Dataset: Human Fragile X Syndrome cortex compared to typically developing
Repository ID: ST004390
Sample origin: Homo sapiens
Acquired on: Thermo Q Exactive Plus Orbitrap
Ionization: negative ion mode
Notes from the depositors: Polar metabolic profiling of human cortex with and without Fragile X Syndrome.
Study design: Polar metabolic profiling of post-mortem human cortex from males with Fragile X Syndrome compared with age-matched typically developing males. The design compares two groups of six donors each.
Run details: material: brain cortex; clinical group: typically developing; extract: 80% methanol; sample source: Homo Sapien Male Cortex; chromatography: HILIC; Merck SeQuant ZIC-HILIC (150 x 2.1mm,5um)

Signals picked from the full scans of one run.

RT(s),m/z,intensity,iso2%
473,175.072,1.1e5,-
473,147.048,5.8e4,-
473,210.070,5.0e4,-
473,279.090,4.5e4,-
473,214.072,4.3e4,-
473,565.202,1.3e5,-
473,289.124,6.2e4,-
473,246.057,5.6e4,-
474,145.013,3.9e5,-
474,171.066,1.6e5,-
474,220.082,7.8e4,-
474,94.924,7.3e4,-
474,103.998,5.2e4,-
474,383.552,5.1e4,-
474,78.918,3.7e4,-
474,428.146,2.6e5,-
474,427.127,8.4e4,-
474,227.067,5.7e4,-
476,119.034,3.2e5,-
476,253.131,2.5e5,-
476,170.045,1.7e5,-
476,308.116,1.4e5,-
476,245.114,1.2e5,-
476,187.061,1.2e5,-
476,300.130,1.1e5,-
476,92.927,1.0e5,-
476,98.966,9.2e4,-
476,273.146,9.2e4,-
476,158.846,6.7e4,-
476,136.891,5.4e4,-
476,161.045,5.3e4,-
476,245.078,4.7e4,-
476,308.081,4.7e4,-
476,135.044,4.4e4,-
476,336.142,4.3e4,-
476,313.041,4.1e4,-
476,293.082,1.7e5,-
476,457.137,1.6e5,-
476,261.055,4.5e4,-
477,766.110,3.5e5,-
477,149.044,1.8e5,-
477,192.988,8.2e4,-
477,88.003,4.7e4,-
477,176.056,4.7e4,-
477,249.109,4.5e4,-
477,312.141,3.9e4,-
477,311.038,6.0e4,-
477,278.054,5.8e4,-
478,74.023,3.4e5,-
478,128.034,3.4e5,-
478,96.968,3.3e5,-
478,164.835,2.1e5,-
478,228.064,1.8e5,-
478,137.035,1.6e5,-
478,191.067,1.4e5,-
478,375.154,1.0e5,-
478,190.035,9.8e4,-
478,307.097,5.9e4,-
478,314.065,5.5e4,-
478,258.100,5.4e4,-
478,806.279,4.8e4,-
478,217.030,4.3e4,-
479,487.148,1.1e5,-
479,486.152,3.7e4,-
480,111.008,3.6e5,-
480,239.016,3.6e5,-
480,239.077,3.6e5,27
480,211.083,3.0e5,-
480,243.027,2.6e5,-
480,385.116,1.6e5,-
480,136.862,1.6e5,-
480,110.071,1.5e5,-
480,254.698,1.5e5,-
480,155.058,1.2e5,-
480,215.032,1.1e5,-
480,279.102,1.1e5,-
480,83.013,1.0e5,-
480,113.023,8.9e4,-
480,72.008,6.9e4,-
480,177.040,5.6e4,-
480,394.147,4.8e4,-
480,256.050,4.6e4,-
480,303.084,4.6e4,-
480,349.072,4.5e4,-
480,346.090,4.1e4,-
480,364.137,3.7e4,-
480,603.159,2.6e5,-
480,549.176,1.8e5,33
480,680.245,1.4e5,-
480,346.127,1.1e5,-
480,258.066,1.0e5,-
480,373.173,6.4e4,-
480,384.120,4.4e4,-
480,429.113,4.1e4,-
480,221.066,4.0e4,-
480,270.110,3.7e4,-
481,93.045,2.6e5,-
481,411.165,2.3e5,-
481,181.026,1.9e5,-
481,125.000,1.7e5,-
